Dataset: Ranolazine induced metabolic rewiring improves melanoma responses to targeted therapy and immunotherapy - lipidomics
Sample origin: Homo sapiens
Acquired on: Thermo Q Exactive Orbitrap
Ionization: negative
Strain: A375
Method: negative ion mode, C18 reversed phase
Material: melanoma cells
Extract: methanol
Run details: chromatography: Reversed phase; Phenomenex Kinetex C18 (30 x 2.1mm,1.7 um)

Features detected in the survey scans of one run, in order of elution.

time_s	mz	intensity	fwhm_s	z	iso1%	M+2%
236	171.066	5.9e4	65	-	-	-
236	369.156	5.8e4	60	-	-	-
236	295.228	5.4e4	65	-	-	-
236	429.177	5.2e4	13	-	-	-
236	267.124	5.1e4	65	-	-	-
236	946.775	5.1e4	2	-	-	-
236	315.109	5.1e4	63	-	-	-
236	313.203	4.9e4	62	-	-	-
236	319.177	4.4e4	59	-	-	-
236	297.099	4.4e4	24	-	-	-
236	485.240	4.4e4	60	-	-	-
236	339.146	4.3e4	61	-	-	-
236	145.086	4.3e4	32	-	-	-
236	355.250	4.2e4	56	-	-	-
236	207.114	4.1e4	22	-	-	-
236	407.194	4.0e4	52	-	-	-
236	162.842	3.6e4	4	-	-	-
236	411.313	3.6e4	17	-	-	-
236	441.286	3.6e4	28	-	-	-
236	194.049	3.6e4	19	-	-	-
236	165.066	3.5e4	10	-	-	-
237	299.151	1.8e5	77	-	-	-
237	315.146	1.8e5	63	-	-	-
237	239.078	1.8e5	41	-	-	-
237	259.119	1.7e5	64	-	-	-
237	373.187	1.6e5	107	-	-	-
237	357.193	1.6e5	111	-	-	-
237	155.071	1.5e5	110	-	-	-
237	229.108	1.4e5	63	-	-	-
237	243.160	1.4e5	57	-	-	-
237	285.208	1.3e5	31	-	-	-
237	216.880	1.2e5	20	-	-	-
237	201.113	1.2e5	63	-	-	-
237	289.130	1.2e5	65	-	-	-
237	431.229	1.2e5	107	-	-	-
237	199.097	1.2e5	95	-	-	-
237	299.187	1.1e5	66	-	-	-
237	331.141	1.1e5	97	-	-	-
237	389.183	1.1e5	78	-	-	-
237	227.093	1.1e5	62	-	-	-
237	255.124	1.1e5	78	-	-	-
237	285.135	1.0e5	66	-	-	-
237	525.251	1.0e5	64	-	-	-
237	411.158	1.0e5	18	-	-	-
237	371.172	1.0e5	107	-	-	-
237	375.203	9.7e4	60	-	-	-
237	259.155	9.7e4	130	-	-	-
237	313.130	9.5e4	61	-	-	-
237	375.167	9.1e4	59	-	-	-
237	243.088	9.0e4	62	-	-	-
237	255.088	8.8e4	64	-	-	-
237	327.146	8.8e4	76	-	-	-
237	241.145	8.6e4	114	-	-	-
237	445.245	8.6e4	83	-	-	-
237	473.240	8.4e4	61	-	-	-
237	355.177	8.2e4	86	-	-	-
237	298.247	8.1e4	39	-	-	-
237	159.066	8.0e4	68	-	-	-
237	341.198	7.9e4	69	-	-	-
237	297.135	7.9e4	61	-	-	-
237	153.091	7.8e4	80	-	-	-
237	341.161	7.8e4	62	-	-	-
237	343.213	7.5e4	68	-	-	-
237	285.171	7.4e4	60	-	-	-
237	787.830	7.3e4	5	1	60	-
237	383.281	7.3e4	58	-	-	-
237	433.245	7.2e4	71	-	-	-
237	211.109	7.2e4	46	-	-	-
237	459.224	7.1e4	66	-	-	-
237	259.083	7.0e4	61	-	-	-
237	361.188	7.0e4	68	-	-	-
237	271.156	7.0e4	62	-	-	-
237	269.104	6.9e4	64	-	-	-
237	325.312	6.9e4	34	-	-	-
237	311.223	6.6e4	65	-	-	-
237	487.256	6.5e4	67	-	-	-
237	311.151	6.5e4	59	-	-	-
237	136.076	6.4e4	69	-	-	-
237	369.193	6.3e4	66	-	-	-
237	397.333	6.3e4	34	-	-	-
237	399.240	6.2e4	69	-	-	-
237	373.152	6.1e4	66	-	-	-
237	327.218	6.0e4	59	-	-	-
237	355.214	6.0e4	61	-	-	-
237	253.145	5.9e4	22	-	-	-
237	501.272	5.9e4	63	-	-	-
237	309.174	5.8e4	64	-	-	-
237	303.109	5.7e4	32	-	-	-
237	311.260	5.6e4	34	-	-	-
237	417.251	5.5e4	68	-	-	-
237	345.193	5.4e4	63	-	-	-
237	329.198	5.4e4	55	-	-	-
237	287.187	5.4e4	61	-	-	-
237	303.182	5.4e4	66	-	-	-
237	167.071	5.3e4	66	-	-	-
237	363.204	5.3e4	60	-	-	-
237	239.129	5.3e4	67	-	-	-
237	255.161	5.2e4	63	-	-	-
237	321.156	5.2e4	32	-	-	-
237	200.093	5.1e4	30	-	-	-
237	443.266	5.1e4	60	-	-	-
237	471.224	5.0e4	61	-	-	-
237	377.219	5.0e4	57	-	-	-
237	921.772	5.0e4	2	-	-	-
237	329.234	5.0e4	17	-	-	-
237	533.353	5.0e4	36	-	-	-
237	190.859	4.8e4	8	-	-	-
237	383.209	4.8e4	26	-	-	-
237	293.180	4.8e4	60	-	-	-
237	385.261	4.7e4	29	-	-	-
237	355.141	4.7e4	59	-	-	-
237	253.109	4.6e4	60	-	-	-
237	341.125	4.6e4	63	-	-	-
237	271.083	4.6e4	25	-	-	-
237	399.276	4.6e4	61	-	-	-
237	495.443	4.6e4	56	-	-	-
237	391.306	4.6e4	16	-	-	-
237	519.282	4.5e4	49	-	-	-
237	401.255	4.5e4	48	-	-	-
237	593.374	4.4e4	18	-	-	-
237	515.250	4.4e4	52	-	-	-
237	475.220	4.4e4	60	-	-	-
237	413.255	4.4e4	56	-	-	-
237	419.194	4.2e4	55	-	-	-
237	477.234	4.2e4	52	-	-	-
237	274.139	4.2e4	4	-	-	-
237	405.178	4.1e4	50	-	-	-
237	153.066	4.1e4	4	-	-	-
237	435.261	4.1e4	5	-	-	-
237	487.219	4.0e4	49	-	-	-
237	329.176	3.9e4	8	-	-	-
237	257.213	3.9e4	7	-	-	-
237	475.292	3.9e4	47	-	-	-
237	529.265	3.7e4	27	-	-	-
237	439.380	3.6e4	48	-	-	-
237	353.307	3.5e4	49	-	-	-
237	331.177	1.2e5	101	-	-	-
237	229.145	1.1e5	125	-	-	-
237	297.154	9.8e4	61	-	-	-
237	385.188	8.8e4	70	-	-	-
237	257.176	7.4e4	57	-	-	-
237	242.177	6.5e4	36	-	-	-
237	197.082	6.1e4	66	-	-	-
237	195.102	6.0e4	64	-	-	-
237	288.182	5.6e4	35	-	-	-
237	197.129	5.1e4	37	-	-	-
237	427.234	5.1e4	62	-	-	-
237	399.167	5.0e4	56	-	-	-
237	457.282	4.9e4	21	-	-	-
237	491.288	4.8e4	60	-	-	-
237	359.136	4.6e4	24	-	-	-
237	447.135	4.6e4	55	-	-	-
237	1012.045	4.4e4	5	-	-	-
237	425.365	4.3e4	31	-	-	-
237	247.119	4.2e4	57	-	-	-
237	301.094	4.1e4	27	-	-	-
237	225.125	4.1e4	36	-	-	-
237	529.302	4.0e4	13	-	-	-
237	200.129	3.7e4	9	-	-	-
238	170.118	1.7e5	45	-	-	-
238	212.129	8.7e4	41	-	-	-
238	801.845	6.0e4	7	-	-	-
238	579.537	3.2e4	3	-	-	-
239	545.297	3.9e4	12	-	-	-
240	159.102	3.5e4	24	-	-	-
240	255.135	3.4e4	17	-	-	-
240	413.157	3.3e4	5	-	-	-
240	222.125	3.9e4	12	-	-	-
240	193.098	3.9e4	17	-	-	-
240	164.071	3.8e4	23	-	-	-
240	1054.092	3.7e4	3	-	-	-
240	319.140	3.3e4	3	-	-	-
240	204.973	3.0e4	3	-	-	-
240	267.234	3.0e4	2	-	-	-
241	286.167	1.2e5	36	-	-	-
241	226.145	8.4e4	44	-	-	-
241	168.102	8.3e4	41	-	-	-
241	198.113	6.1e4	36	-	-	-
241	172.097	6.0e4	35	-	-	-
241	171.113	4.9e4	34	-	-	-
241	131.070	4.7e4	22	-	-	-
241	167.090	4.5e4	21	-	-	-
241	194.118	4.5e4	20	-	-	-
241	211.145	4.5e4	17	-	-	-
241	175.097	4.4e4	8	-	-	-
241	197.093	4.2e4	11	-	-	-
241	141.066	4.0e4	20	-	-	-
241	153.066	3.8e4	16	-	-	-
241	157.061	3.8e4	9	-	-	-
241	178.098	3.7e4	6	-	-	-
241	205.160	3.6e4	11	-	-	-
241	250.145	3.6e4	14	-	-	-
241	191.107	2.8e4	7	-	-	-
241	209.949	8.5e4	17	-	-	-
241	449.295	4.3e4	33	-	-	-
241	391.317	3.6e4	31	-	-	-
241	493.500	3.2e4	3	-	-	-
241	847.584	3.0e4	4	-	-	-
241	435.225	5.3e4	56	-	-	-
242	829.877	5.6e4	6	1	53	-
242	507.282	3.9e4	19	-	-	-
242	256.200	3.2e4	17	-	-	-
242	547.423	3.2e4	4	-	-	-
242	214.153	3.0e4	2	-	-	-
242	216.124	8.0e4	42	-	-	-
242	158.082	4.8e4	34	-	-	-
242	547.276	3.1e4	11	-	-	-
242	419.266	3.0e4	6	-	-	-
243	339.201	1.4e5	59	-	-	-
243	329.289	8.4e4	40	-	-	-
243	843.892	4.9e4	6	1	61	-
243	485.277	3.9e4	8	-	-	-
243	156.102	3.7e4	17	-	-	-
243	633.620	3.6e4	11	-	-	-
243	441.323	3.5e4	11	-	-	-
243	214.189	3.4e4	2	-	-	-
243	421.210	3.3e4	11	-	-	-
243	397.297	3.3e4	8	-	-	-
243	375.240	3.2e4	6	-	-	-
243	279.234	2.9e4	5	-	-	-
243	197.154	2.9e4	2	-	-	-
243	435.261	3.6e4	41	-	-	-
244	306.202	4.3e4	26	-	-	-
244	411.203	3.8e4	46	-	-	-
244	274.138	3.1e4	7	-	-	-
244	547.313	3.1e4	15	-	-	-
244	374.191	2.6e4	3	-	-	-
244	417.193	3.4e4	2	-	-	-
244	493.500	3.0e4	2	-	-	-
244	501.308	2.8e4	2	-	-	-
244	318.165	2.7e4	3	-	-	-
244	415.162	2.6e4	3	-	-	-
245	790.564	3.8e4	9	-	-	-
245	871.924	4.3e4	6	-	-	-
245	239.060	2.7e4	6	-	-	-
246	214.108	2.9e4	12	-	-	-
246	393.214	3.0e4	13	-	-	-
246	241.072	2.9e4	8	-	-	-
246	151.050	2.8e4	6	-	-	-
246	216.096	2.7e4	4	-	-	-
246	885.940	3.7e4	4	-	-	-
246	141.091	2.6e4	2	-	-	-
247	145.050	2.8e4	5	-	-	-
247	411.239	2.5e4	3	-	-	-
247	175.097	2.8e4	5	-	-	-
249	222.125	2.9e4	7	-	-	-
249	788.550	2.9e4	3	-	-	-
249	311.187	2.8e4	3	-	-	-
249	225.161	2.5e4	3	-	-	-
250	196.098	2.4e4	2	-	-	-
250	403.162	2.6e4	4	-	-	-
250	559.314	2.5e4	4	-	-	-
251	261.146	3.3e4	6	-	-	-
251	153.055	2.4e4	4	-	-	-
251	155.082	2.3e4	5	-	-	-
252	277.067	2.9e4	10	-	-	-
252	138.055	2.4e4	3	-	-	-
253	200.129	3.3e4	5	-	-	-
253	239.140	2.9e4	4	-	-	-
253	204.973	2.7e4	8	-	-	-
253	181.087	2.6e4	3	-	-	-
253	157.061	2.6e4	6	-	-	-
253	197.093	2.6e4	4	-	-	-
253	231.143	2.3e4	2	-	-	-
254	377.183	2.4e4	3	-	-	-
254	141.091	2.2e4	4	-	-	-
254	415.162	2.5e4	5	-	-	-
255	543.282	2.4e4	3	-	-	-
255	295.156	2.2e4	3	-	-	-
255	375.294	4.0e4	47	-	-	-
255	419.266	2.9e4	2	-	-	-
255	633.620	2.8e4	5	-	-	-
255	191.107	2.5e4	10	-	-	-
255	641.573	2.3e4	2	-	-	-
256	417.193	2.9e4	10	-	-	-
256	501.308	2.6e4	2	-	-	-
256	194.049	2.5e4	4	-	-	-
256	311.187	2.6e4	4	-	-	-
257	593.374	3.0e4	16	-	-	-
257	391.306	2.9e4	5	-	-	-
257	473.203	2.7e4	6	-	-	-
257	216.096	2.4e4	7	-	-	-
257	145.050	2.3e4	3	-	-	-
257	215.056	2.3e4	3	-	-	-
257	281.125	2.9e4	3	-	-	-
257	330.165	2.5e4	3	-	-	-
258	365.267	3.5e4	43	-	-	-
258	191.858	2.8e4	4	-	-	-
258	573.292	2.5e4	3	-	-	-
259	788.550	4.5e4	6	-	-	-
259	509.363	4.3e4	31	-	-	-
259	575.308	2.9e4	5	-	-	-
259	159.978	5.2e4	9	-	-	-
259	134.894	1.4e5	8	-	-	-
259	327.109	2.9e4	14	-	-	-
259	200.859	2.8e4	3	-	-	-
259	229.181	2.6e4	3	-	-	-
259	153.055	2.4e4	6	-	-	-
260	136.891	5.3e4	7	-	-	-
260	1403.998	9.4e4	2	1	84	-
260	1430.014	6.8e4	3	1	81	61
260	160.973	4.8e4	13	-	-	-
260	871.694	4.6e4	3	-	-	-
260	655.553	4.5e4	2	-	-	-
260	306.202	3.7e4	27	-	-	-
260	487.292	3.1e4	5	-	-	-
260	279.233	2.8e4	3	-	-	-
261	742.541	1.8e5	4	1	40	-
261	744.556	1.7e5	3	1	43	-
261	844.609	1.6e5	5	1	52	-
261	885.552	1.6e5	5	1	46	-
261	750.546	1.5e5	3	1	43	-
261	748.529	1.4e5	4	1	46	-
261	821.568	1.4e5	5	1	52	30
261	816.578	1.2e5	5	1	61	-
261	792.582	1.1e5	5	1	54	-
261	722.514	1.0e5	5	1	46	-
261	716.525	9.3e4	4	-	-	-
261	846.623	8.2e4	3	1	53	-
261	842.594	7.4e4	4	-	-	-
261	774.545	6.7e4	4	1	53	-
261	847.583	6.7e4	4	-	-	-
261	795.551	6.6e4	4	1	50	-
261	764.522	6.4e4	5	-	-	-
261	746.515	6.2e4	4	-	-	-
261	776.559	6.2e4	3	-	-	-
261	418.326	5.3e4	7	-	-	-
261	804.578	5.3e4	5	-	-	-
261	868.609	5.1e4	5	-	-	-
261	761.585	4.8e4	5	-	-	-
261	794.544	4.6e4	5	-	-	-
261	830.594	4.3e4	3	-	-	-
261	700.530	4.0e4	3	-	-	-
261	840.579	3.9e4	4	-	-	-
261	849.598	3.8e4	2	-	-	-
261	832.609	3.8e4	2	-	-	-
261	820.560	3.7e4	3	-	-	-
261	714.510	3.6e4	2	-	-	-
261	533.261	3.6e4	19	-	-	-
261	390.295	3.3e4	5	-	-	-
261	551.308	3.2e4	4	-	-	-
261	529.302	3.1e4	11	-	-	-
261	451.453	3.1e4	8	-	-	-
261	535.277	3.0e4	21	-	-	-
261	499.292	2.9e4	21	-	-	-
261	559.276	2.8e4	21	-	-	-
261	469.244	2.7e4	15	-	-	-
261	193.087	2.6e4	13	-	-	-
261	478.254	2.5e4	7	-	-	-
261	883.536	2.5e4	3	-	-	-
261	579.537	2.5e4	5	-	-	-
261	156.980	8.6e4	9	-	-	-
261	790.564	8.3e4	5	1	47	-
261	747.519	7.1e4	5	-	-	-
261	866.594	6.3e4	4	1	45	-
261	819.553	4.0e4	4	-	-	-
261	256.200	3.0e4	26	-	-	-
261	195.811	1.8e5	28	-	-	-
261	199.805	1.2e5	24	-	-	-
261	492.127	3.4e4	8	-	-	-
261	463.257	3.4e4	29	-	-	-
261	281.125	3.2e4	4	-	-	-
261	450.199	2.9e4	24	-	-	-
261	481.427	2.7e4	4	-	-	-
262	490.131	4.0e4	9	-	-	-
262	243.953	3.1e4	10	-	-	-
262	161.913	5.6e4	31	-	-	-
262	529.264	3.7e4	25	-	-	-
263	257.213	3.3e4	39	-	-	-
263	273.171	2.4e4	2	-	-	-
263	316.149	2.6e4	6	-	-	-
263	255.219	2.2e4	8	-	-	-
264	374.191	3.3e4	8	-	-	-
264	300.154	3.2e4	12	-	-	-
264	216.096	3.1e4	27	-	-	-
264	397.297	3.0e4	13	-	-	-
264	288.996	2.8e4	2	-	-	-
264	552.267	3.4e4	26	-	-	-
264	371.136	3.0e4	23	-	-	-
264	304.087	2.4e4	5	-	-	-
264	207.139	5.0e4	50	-	-	-
264	163.840	4.3e4	23	-	-	-
264	441.286	3.1e4	21	-	-	-
264	547.276	3.0e4	25	-	-	-
264	509.422	2.8e4	17	-	-	-
264	295.156	2.6e4	24	-	-	-
264	201.802	2.5e4	5	-	-	-
264	510.220	2.4e4	3	-	-	-
265	277.067	4.2e4	21	-	-	-
265	507.282	3.5e4	25	-	-	-
265	311.114	3.1e4	28	-	-	-
265	545.259	2.7e4	17	-	-	-
265	319.140	3.9e4	40	-	-	-
265	371.245	3.4e4	32	-	-	-
265	531.318	3.3e4	10	-	-	-
265	318.164	3.2e4	31	-	-	-
265	204.973	3.2e4	5	-	-	-
265	431.266	3.1e4	20	-	-	-
265	367.250	2.9e4	15	-	-	-
265	547.313	2.8e4	25	-	-	-
